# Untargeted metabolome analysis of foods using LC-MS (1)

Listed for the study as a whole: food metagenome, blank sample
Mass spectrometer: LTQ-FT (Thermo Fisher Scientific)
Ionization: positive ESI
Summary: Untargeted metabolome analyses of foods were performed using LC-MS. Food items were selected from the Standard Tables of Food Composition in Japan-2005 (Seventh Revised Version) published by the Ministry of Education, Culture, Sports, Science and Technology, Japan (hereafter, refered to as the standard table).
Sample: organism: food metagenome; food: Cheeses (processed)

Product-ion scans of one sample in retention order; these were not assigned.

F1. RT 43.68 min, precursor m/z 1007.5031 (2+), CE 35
415.2223=18
546.2754=6
791.4125=7
792.3785=4
800.5011=4
845.7266=9
867.7377=7
876.3497=4
887.6904=8
888.6041=4
891.7578=6
896.7014=15
905.7305=18
951.1816=12
989.5459=7
990.2593=8
1138.5369=4
1266.6810=8
1275.6466=5
1389.1550=5
1389.8517=6
1468.7268=10
1469.6913=5
1479.7096=9
1480.8016=4
1486.9011=4
1581.8556=9
1582.8573=11
1599.8169=100
1600.7599=56
1689.8235=7
1690.9894=7
1961.9227=6
1987.6248=4
1988.3802=4
1991.8815=12

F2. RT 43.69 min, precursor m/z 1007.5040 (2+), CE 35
415.3433=13
535.4001=4
791.5192=4
845.6321=7
876.4921=6
887.7462=3
891.4531=3
896.7368=14
902.5070=4
905.5072=13
951.0332=7
989.5887=8
1138.5961=7
1266.6669=6
1275.6210=8
1331.7623=3
1389.6345=8
1468.8334=10
1479.7511=10
1486.6027=4
1581.7122=9
1582.7946=6
1599.8088=100
1600.8695=14
1689.8553=9
1904.5916=3
1916.1735=6
1920.4075=3
1941.7008=3
1961.1029=4
1968.9968=27
1978.3124=3
1982.5969=11
1987.0236=3
1994.6033=6
1997.9104=11

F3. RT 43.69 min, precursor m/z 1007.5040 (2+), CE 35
415.2200=31
546.4733=6
791.8267=10
845.7899=12
887.8007=7
891.8389=6
896.8883=20
897.7366=7
905.7090=22
951.3785=15
989.8329=10
990.6583=7
1266.6525=8
1275.6276=6
1389.8295=8
1390.7354=7
1422.7445=7
1468.8020=12
1469.8593=9
1479.6115=10
1480.6478=8
1581.8395=6
1582.7460=11
1583.7740=9
1599.7692=96
1600.8497=100
1601.7653=36
1689.8422=7
1690.7570=8
1893.6702=13
1934.1130=22
1953.4451=9
1959.2341=21
1964.1334=20
1977.5419=20
1997.0797=8

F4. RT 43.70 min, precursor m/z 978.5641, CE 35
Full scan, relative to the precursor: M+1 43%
326.1960=7
340.3865=3
453.2873=7
454.3607=2
522.4094=8
523.3064=4
607.1423=2
618.3556=9
619.3527=3
625.5049=3
635.3882=53
636.3740=35
637.4109=6
653.3572=100
654.4404=23
750.5226=5
778.4439=36
779.5164=14
961.5875=2

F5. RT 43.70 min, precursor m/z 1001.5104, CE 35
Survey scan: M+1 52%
337.2205=8
365.2919=14
440.4482=2
484.3616=2
512.2943=5
528.3491=8
562.3510=4
577.4056=15
594.4309=66
609.4394=3
724.5515=8
741.5598=38
744.5559=16
754.5532=6
772.4364=63
838.3967=4
869.3167=5
887.5431=7
888.6243=3
966.6010=3
984.0615=46
984.6808=100

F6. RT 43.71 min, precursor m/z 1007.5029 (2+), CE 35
415.2364=22
535.3076=6
546.2924=6
783.1327=5
791.2964=4
792.1071=5
831.1938=4
845.5442=9
849.3059=5
867.6222=5
887.9948=16
891.8221=5
896.6941=21
902.4872=5
905.6997=19
951.1865=14
989.3438=5
990.2181=5
1138.6392=7
1266.7549=6
1275.6052=6
1389.6897=10
1468.6779=10
1469.7460=6
1479.6205=12
1480.8658=5
1581.7914=8
1582.8395=8
1599.7589=100
1600.7563=66
1601.7717=4
1689.8964=8
1690.8539=6
1932.6345=20
1933.4293=4
1947.1609=9

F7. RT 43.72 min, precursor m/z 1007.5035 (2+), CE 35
415.2051=14
546.3583=5
762.6904=3
791.5809=4
808.5061=3
839.9557=4
845.5602=10
867.5999=4
876.5879=4
887.7296=5
896.5399=12
905.4645=14
951.0295=8
989.4730=6
990.2556=4
1065.6720=4
1138.5247=5
1206.7375=4
1266.5712=5
1275.7363=7
1371.6853=3
1389.7952=5
1422.6329=4
1468.7476=9
1479.7091=13
1486.7396=3
1581.8257=9
1582.8129=6
1599.8073=100
1600.8717=14
1689.7971=7
1918.6682=7
1974.1327=11
1976.4904=23
1980.9313=20
1992.5208=6

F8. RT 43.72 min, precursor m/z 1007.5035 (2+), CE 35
415.2430=23
546.4573=7
791.7561=8
800.5201=6
808.5323=6
845.7738=8
887.3984=8
888.3182=7
891.7446=8
896.8055=23
905.8848=22
951.3354=12
989.8914=11
990.5554=6
1138.5422=7
1206.5148=6
1266.7059=7
1267.7622=6
1275.5945=7
1389.6801=14
1390.7244=6
1422.6173=5
1468.7838=12
1469.7678=9
1479.7269=8
1480.7666=8
1581.7723=6
1582.7584=13
1583.7791=9
1599.8340=100
1600.8094=84
1601.8636=37
1689.8646=6
1690.8925=10
1955.8400=11
1996.5823=65

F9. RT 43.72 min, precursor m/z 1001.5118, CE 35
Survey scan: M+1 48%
337.2910=6
365.2659=8
512.3535=6
528.4377=6
562.3590=2
577.3658=12
594.3665=50
630.3319=2
724.5284=6
741.5107=26
744.5124=12
754.5723=3
772.5191=50
869.4386=3
887.4143=6
966.3046=2
983.7704=12
984.5039=100

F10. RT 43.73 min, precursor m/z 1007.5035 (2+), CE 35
415.2352=22
416.3142=9
792.3123=5
801.1848=7
845.7782=7
846.4672=6
868.8868=4
887.9393=7
888.7649=10
892.2119=9
897.2819=24
903.3231=4
905.6042=8
906.3123=19
951.8582=14
990.2825=15
1139.6334=4
1266.4669=4
1267.7275=5
1275.6980=4
1276.6627=6
1389.6414=5
1390.6095=7
1468.9379=5
1469.8409=12
1480.8188=10
1481.8127=6
1582.8390=12
1583.8207=10
1599.9487=38
1600.8073=100
1601.8256=60
1602.9591=18
1690.8352=7
1691.9515=6
1998.4503=6

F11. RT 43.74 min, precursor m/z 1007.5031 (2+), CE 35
415.3075=25
416.2354=6
546.3774=7
782.8638=6
791.5604=8
845.5837=8
846.3176=10
867.9036=10
888.1129=9
892.2465=7
896.8610=19
905.4387=11
906.1509=14
951.9443=12
989.8540=9
990.7751=7
1275.6467=9
1389.7755=6
1468.8182=9
1469.7880=7
1479.6099=9
1480.7728=9
1486.6417=6
1581.8368=12
1582.8898=15
1583.7953=9
1599.8307=100
1600.8306=90
1601.8379=31
1689.8490=8
1690.8505=11
1880.8170=6
1960.0193=8
1962.1671=14
1963.5676=14
1966.0763=73

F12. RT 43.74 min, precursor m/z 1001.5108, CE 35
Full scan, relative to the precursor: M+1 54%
337.2570=5
365.1984=7
484.4340=3
512.3563=4
528.3652=5
577.4529=11
594.4672=50
724.5298=5
741.4354=23
744.5171=12
754.4937=5
772.5143=47
869.4972=3
887.6156=3
966.3943=3
983.7358=10
984.6176=100

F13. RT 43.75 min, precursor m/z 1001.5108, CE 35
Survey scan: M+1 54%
337.2792=6
365.2244=10
512.3296=6
528.3232=6
529.4417=2
577.3107=11
578.4695=4
594.4180=51
595.4858=13
724.5000=4
725.5421=2
741.4615=25
742.4409=8
744.4507=8
745.4987=4
754.5848=3
772.4491=46
773.4337=21
838.3864=3
869.4435=3
887.4894=3
888.5629=2
984.4791=100
985.6199=47

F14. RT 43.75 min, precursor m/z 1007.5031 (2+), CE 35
415.2877=17
416.3913=9
783.1697=4
791.6985=5
845.9138=9
846.5476=6
867.9949=7
888.1841=10
897.3765=21
905.9037=18
906.6774=9
951.7163=18
990.3022=11
1138.6470=5
1266.6721=5
1267.6517=6
1276.7144=7
1389.6735=5
1390.6393=8
1391.6663=5
1468.8678=6
1469.7714=10
1479.9528=6
1480.7648=11
1487.8141=5
1581.7949=7
1582.8124=10
1583.7942=10
1599.8967=40
1600.8579=100
1601.8273=61
1602.7897=14
1690.9044=10
1944.9689=6
1970.2609=11
1996.5687=41

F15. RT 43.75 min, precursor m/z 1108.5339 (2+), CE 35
415.2457=18
546.4262=3
848.9100=3
876.5989=5
892.5845=3
901.4725=5
941.0459=3
942.2937=3
951.2983=51
988.7240=5
997.9082=17
1006.6799=27
1007.7565=15
1091.0771=7
1092.6650=3
1275.6882=3
1340.7600=5
1422.6820=3
1469.1796=5
1479.6292=11
1480.5981=4
1486.7604=8
1569.7654=3
1670.7498=8
1671.8772=4
1689.8226=10
1690.9537=8
1783.7970=8
1784.8099=6
1801.8055=100
1802.9114=61
1886.6796=3
1951.3453=7
1954.6556=32
1979.4064=8
1991.1310=9

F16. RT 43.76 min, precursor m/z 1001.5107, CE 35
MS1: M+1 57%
337.3220=6
365.2436=10
512.3599=5
528.3940=7
562.5013=2
577.3568=12
578.3777=4
594.4039=59
595.3704=17
609.4368=2
724.4105=5
725.5050=3
741.4528=29
742.4259=11
744.4430=9
745.5874=5
754.5043=3
772.4386=54
773.4283=24
838.5823=3
869.3882=3
870.5975=2
887.4449=4
888.5151=2
966.4004=2
983.8003=9
984.5381=100
985.5316=61

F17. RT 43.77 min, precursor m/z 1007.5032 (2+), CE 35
415.2377=23
416.3643=8
783.1678=6
792.2560=5
801.0598=9
845.9894=11
888.2388=12
892.0726=7
897.2560=21
905.9459=20
906.6769=8
951.9133=16
990.2522=10
1139.6204=8
1207.6083=5
1267.6672=8
1276.6770=7
1390.7040=8
1469.7344=10
1470.8307=5
1479.7161=5
1480.6300=10
1481.6517=5
1582.7250=10
1583.7581=10
1599.8983=44
1600.8463=100
1601.8016=53
1602.7979=15
1690.8644=9
1691.7855=7
1916.9076=12
1945.8694=6
1982.1580=53
1986.8275=5
1989.6801=6

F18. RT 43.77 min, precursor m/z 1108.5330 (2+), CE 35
415.2190=21
546.4751=4
737.3987=3
845.7378=5
849.1735=4
901.5143=3
941.3069=3
942.3075=6
950.4164=5
951.2533=60
988.4792=5
989.3782=3
997.8268=21
1006.6499=26
1007.5662=10
1008.2263=9
1081.9075=4
1090.5168=4
1091.1815=4
1092.5823=4
1275.6350=3
1422.8232=3
1468.7035=6
1479.6831=9
1480.7838=6
1486.5861=6
1670.7540=9
1671.8734=8
1689.7750=8
1690.8734=5
1783.9788=6
1784.8805=6
1801.7853=100
1802.8459=53
1909.2469=10
1920.5753=3

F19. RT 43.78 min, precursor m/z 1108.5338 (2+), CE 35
415.2979=14
546.4622=3
845.4362=3
876.4189=4
892.4921=2
901.4445=3
942.0403=3
951.0598=37
988.9432=4
997.6169=7
1006.5432=14
1007.5905=13
1090.7820=7
1206.5488=2
1275.6260=3
1422.6849=3
1468.5997=3
1479.7660=11
1486.7338=7
1569.7719=4
1670.7802=8
1689.7537=8
1783.6344=4
1784.8212=3
1801.8029=100
1866.3640=5
1928.0798=4
1941.2865=7
1950.3695=3
1955.3466=2
1964.1937=3
1968.8759=5
1970.9969=12
1980.4076=6
1988.6976=3
1991.3600=31

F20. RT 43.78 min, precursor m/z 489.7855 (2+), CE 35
326.2998=44
432.7808=3
438.9282=6
440.6895=2
481.7852=2
635.5317=2
653.4245=100

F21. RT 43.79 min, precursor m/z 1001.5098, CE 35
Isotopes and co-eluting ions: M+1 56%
337.2199=9
365.2302=13
366.2861=3
512.3358=6
513.4268=3
528.3555=6
529.3649=2
562.4118=3
577.4161=15
578.4475=4
594.3744=66
595.3422=23
724.5271=6
725.5386=3
741.4750=27
742.4370=23
744.4302=10
745.4253=9
754.4134=3
772.4248=55
773.4982=41
838.3551=3
869.4988=4
870.5109=3
887.4413=3
888.3840=3
983.7930=13
984.5754=98
985.4797=100

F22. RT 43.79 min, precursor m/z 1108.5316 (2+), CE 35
415.2468=16
876.4990=5
901.5885=6
942.5021=5
951.2434=45
988.6671=4
997.7590=13
1006.7618=26
1007.8066=12
1010.5602=4
1090.8265=10
1340.4401=3
1422.5935=3
1468.5527=5
1479.7621=13
1480.8062=4
1486.7092=6
1487.7382=4
1670.8304=7
1671.8241=6
1689.8978=7
1690.9188=5
1783.8766=7
1784.8684=8
1801.8700=100
1802.8497=55
1903.1033=19
1915.5238=14
1936.8824=4
1957.9803=24
1970.5670=5
1972.6940=15
1974.4237=6
1975.3302=6
1980.3596=4
1988.1053=4

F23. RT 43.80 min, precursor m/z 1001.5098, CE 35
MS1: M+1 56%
337.2208=4
338.2556=2
365.2555=6
366.2692=4
512.3590=3
513.3848=3
528.3466=2
529.3929=3
577.3338=6
578.3729=7
579.3767=2
594.4271=24
595.3938=33
596.4938=8
725.4323=3
741.6251=8
742.4795=18
743.4484=6
744.4918=3
745.4594=8
746.4890=4
755.5739=2
772.4218=10
773.4513=43
774.4163=15
870.5398=4
888.5739=2
985.4766=100
986.4828=51

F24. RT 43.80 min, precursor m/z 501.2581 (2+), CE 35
230.0904=23
408.2402=3
435.2700=3
594.4811=5
772.4460=100
773.4271=3

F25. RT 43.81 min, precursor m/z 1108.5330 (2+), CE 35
415.3716=12
546.3631=3
876.4675=2
901.5487=2
942.2544=3
950.9561=46
989.0729=3
992.5439=2
997.6782=13
1006.4155=19
1007.5972=11
1090.4863=6
1206.7482=2
1335.6005=2
1468.8492=4
1479.7351=12
1486.6752=7
1569.7706=2
1670.7592=7
1689.8577=8
1783.8108=6
1784.8850=5
1801.8358=100
1828.1381=2
1866.6754=7
1895.6091=3
1903.2761=8
1910.8488=5
1933.6555=2
1955.3822=15
1963.7937=6
1969.7948=2
1990.6505=20
1996.5237=4
1998.3356=6
1999.1083=14

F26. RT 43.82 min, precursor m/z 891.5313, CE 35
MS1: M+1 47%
326.2924=6
340.2573=4
425.3885=2
453.2922=13
480.1587=2
521.5022=5
532.3745=8
538.4963=22
549.2883=35
566.3804=100
646.4659=2
663.4968=4
873.5144=4
874.4466=3

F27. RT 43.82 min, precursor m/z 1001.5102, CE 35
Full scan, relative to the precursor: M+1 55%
337.1898=4
338.2699=3
365.2581=7
366.2949=5
512.4172=3
513.3909=2
528.3309=3
529.3942=4
577.3815=5
578.3976=8
594.3696=27
595.3922=36
596.4340=9
725.4305=5
741.4967=9
742.4434=23
743.4390=8
744.4871=3
745.4832=12
746.5109=4
755.5464=3
772.4156=10
773.4378=48
774.4579=19
870.5879=3
888.5753=3
984.9124=15
985.5801=100
986.5780=56

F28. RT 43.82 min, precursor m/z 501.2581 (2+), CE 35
213.0560=2
230.1669=21
408.2636=3
435.2410=4
594.4298=4
772.4552=100

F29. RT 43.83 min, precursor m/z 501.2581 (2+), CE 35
213.1985=3
230.0784=30
231.1432=2
408.2058=3
435.3285=4
594.4244=4
772.4403=100
773.4466=36

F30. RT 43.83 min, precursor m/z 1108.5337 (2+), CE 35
415.3559=13
845.4611=4
883.5812=2
901.5215=4
942.0398=3
950.0785=4
951.1254=31
989.4417=3
992.4535=3
997.6462=14
1006.5288=16
1007.5619=8
1090.5427=6
1153.2104=2
1422.7655=2
1468.7458=3
1479.6451=12
1486.6611=5
1670.8474=9
1689.9637=6
1783.6648=6
1784.6913=3
1801.7946=100
1916.0237=2
1924.2795=3
1937.1068=2
1960.5887=3
1966.1676=3
1968.8318=3
1973.5632=8
1978.9674=55
1981.8601=20
1988.1498=32
1994.6671=4
1995.6208=6
1996.6307=32
